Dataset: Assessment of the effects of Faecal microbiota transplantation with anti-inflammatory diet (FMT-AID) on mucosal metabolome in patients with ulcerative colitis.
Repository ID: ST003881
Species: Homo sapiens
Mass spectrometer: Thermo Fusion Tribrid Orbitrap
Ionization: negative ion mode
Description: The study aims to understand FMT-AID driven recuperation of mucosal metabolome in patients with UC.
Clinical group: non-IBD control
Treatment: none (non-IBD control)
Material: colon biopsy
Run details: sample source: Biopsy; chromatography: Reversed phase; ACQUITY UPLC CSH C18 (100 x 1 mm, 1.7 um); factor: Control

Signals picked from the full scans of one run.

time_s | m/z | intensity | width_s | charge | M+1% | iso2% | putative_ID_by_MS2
43 | 147.0425 | 3.3e5 | 7 | - | - | - |
45 | 218.0314 | 4.1e7 | 7 | - | - | - |
45 | 219.0277 | 3.3e7 | 7 | 1 | 16 | 17 |
45 | 262.0386 | 2.8e7 | 7 | - | - | - |
45 | 132.0301 | 2.6e7 | 7 | 1 | 4 | 1 |
45 | 263.0349 | 2.0e7 | 7 | 1 | 3 | 2 |
45 | 217.0351 | 1.9e7 | 7 | - | - | - |
45 | 261.0423 | 1.7e7 | 7 | - | - | - |
45 | 205.0142 | 1.0e7 | 8 | 1 | 2 | 2 |
45 | 204.0178 | 7.5e6 | 8 | 1 | 2 | 3 |
45 | 306.0457 | 7.3e6 | 7 | - | - | - |
45 | 260.0459 | 5.6e6 | 7 | - | - | - |
45 | 105.0172 | 5.6e6 | 7 | 1 | 1 | 5 |
45 | 305.0493 | 5.4e6 | 7 | - | - | - |
45 | 216.0388 | 4.8e6 | 7 | - | - | - |
45 | 307.0420 | 4.5e6 | 7 | - | - | - |
45 | 175.0206 | 3.9e6 | 7 | - | - | - |
45 | 174.0242 | 3.7e6 | 7 | 1 | 12 | 59 |
45 | 177.0191 | 3.0e6 | 7 | - | - | - |
45 | 104.0208 | 2.6e6 | 7 | - | - | - |
45 | 151.0226 | 2.5e6 | 7 | - | - | - |
45 | 304.0529 | 2.1e6 | 7 | - | - | - |
45 | 203.0215 | 1.7e6 | 8 | - | - | - |
45 | 249.0216 | 1.6e6 | 10 | - | - | - |
45 | 248.0250 | 1.5e6 | 8 | - | - | - |
45 | 159.0085 | 1.5e6 | 8 | - | - | - |
45 | 173.0278 | 1.3e6 | 7 | - | - | - |
45 | 204.0546 | 1.2e6 | 7 | - | - | - |
45 | 150.0262 | 1.1e6 | 7 | - | - | - |
45 | 131.0136 | 1.1e6 | 7 | - | - | - |
45 | 158.0121 | 1.0e6 | 8 | - | - | - |
45 | 259.0495 | 9.6e5 | 7 | - | - | - |
45 | 146.0487 | 9.0e5 | 7 | - | - | - |
45 | 203.0158 | 8.9e5 | 7 | - | - | - |
45 | 130.0173 | 8.4e5 | 7 | - | - | - |
45 | 202.0193 | 7.7e5 | 7 | - | - | - |
45 | 220.0351 | 7.6e5 | 7 | - | - | - |
45 | 319.0627 | 7.4e5 | 7 | - | - | - |
45 | 318.0659 | 6.7e5 | 7 | - | - | - |
45 | 264.0426 | 6.5e5 | 7 | - | - | - |
45 | 149.0240 | 6.2e5 | 7 | - | - | - |
45 | 288.0350 | 5.9e5 | 7 | - | - | - |
45 | 248.0621 | 5.6e5 | 7 | - | - | - |
45 | 215.0424 | 5.2e5 | 7 | - | - | - |
45 | 247.0286 | 5.1e5 | 8 | - | - | - |
45 | 146.0503 | 4.7e5 | 7 | - | - | - |
45 | 115.0037 | 4.5e5 | 9 | - | - | - |
45 | 287.0387 | 4.3e5 | 7 | - | - | - |
45 | 103.0245 | 3.5e5 | 7 | - | - | - |
46 | 387.1153 | 5.3e6 | 8 | 1 | 12 | 2 |
46 | 130.0622 | 4.6e6 | 6 | - | - | - |
46 | 488.1632 | 4.4e6 | 6 | 1 | 17 | - |
46 | 88.0403 | 3.3e6 | 6 | - | - | - |
46 | 233.0455 | 2.4e6 | 6 | - | - | - |
46 | 341.1096 | 1.9e6 | 8 | 1 | 11 | - |
46 | 232.0491 | 1.7e6 | 6 | - | - | - |
46 | 189.0384 | 1.7e6 | 6 | - | - | - |
46 | 474.1475 | 1.4e6 | 6 | - | - | - |
46 | 466.1246 | 1.2e6 | 6 | - | - | - |
46 | 203.0349 | 1.1e6 | 6 | - | - | - |
46 | 445.0541 | 1.0e6 | 8 | - | - | - | Cdp-ethanolamine, C11H20N4O11P2 [M-H]-
46 | 202.0386 | 9.1e5 | 6 | - | - | - |
46 | 161.0455 | 9.1e5 | 6 | - | - | - |
46 | 188.0420 | 8.0e5 | 6 | - | - | - |
46 | 145.0318 | 6.4e5 | 6 | - | - | - |
46 | 276.0559 | 6.3e5 | 6 | - | - | - |
46 | 277.0525 | 5.4e5 | 6 | 1 | 16 | - |
46 | 482.1293 | 4.7e5 | 6 | - | - | - |
46 | 299.0980 | 3.8e5 | 10 | - | - | - |
46 | 533.1069 | 3.3e5 | 6 | - | - | - |
48 | 549.1686 | 8.3e6 | 5 | 1 | 21 | 5 |
48 | 132.0128 | 7.8e6 | 5 | - | - | - |
48 | 165.0405 | 1.7e6 | 8 | 1 | 4 | - |
48 | 195.0512 | 1.4e6 | 8 | - | - | - |
48 | 650.2167 | 1.3e6 | 5 | - | - | - |
48 | 275.0736 | 6.6e5 | 5 | - | - | - |
48 | 503.1630 | 5.1e5 | 5 | - | - | - |
48 | 149.0454 | 4.2e5 | 10 | - | - | - |
50 | 135.0299 | 3.1e6 | 9 | 1 | 3 | - |
50 | 601.1403 | 2.7e6 | 9 | 1 | 17 | 4 |
50 | 181.0718 | 2.5e6 | 7 | - | - | - |
50 | 439.0869 | 2.2e6 | 7 | 1 | 13 | - | C12H24O15P-
50 | 209.0668 | 8.4e5 | 7 | - | - | - |
50 | 244.0232 | 6.4e5 | 9 | - | - | - |
50 | 763.1939 | 4.3e5 | 7 | 1 | 23 | - |
50 | 277.0335 | 3.6e5 | 9 | - | - | - |
50 | 354.0733 | 3.0e5 | 9 | - | - | - |
51 | 147.0299 | 1.5e6 | 26 | 1 | 5 | - |
51 | 171.0430 | 1.2e6 | 7 | - | - | - |
51 | 129.0194 | 9.7e5 | 28 | - | - | - | C5H5O4-
51 | 322.0452 | 6.1e5 | 9 | 1 | 9 | - |
51 | 173.0400 | 4.7e5 | 7 | - | - | - |
51 | 140.9766 | 3.7e5 | 10 | - | - | - |
51 | 160.9355 | 3.5e5 | 14 | - | - | - |
51 | 237.9890 | 3.3e5 | 10 | - | - | - |
53 | 199.0013 | 1.0e7 | 7 | - | - | - |
53 | 194.9469 | 6.7e6 | 7 | - | - | - |
53 | 191.0199 | 2.2e6 | 28 | 1 | 6 | - | C6H7O7-
53 | 215.0330 | 1.3e6 | 7 | - | - | - |
53 | 241.0122 | 1.1e6 | 37 | 1 | 6 | - | C6H10O8P-
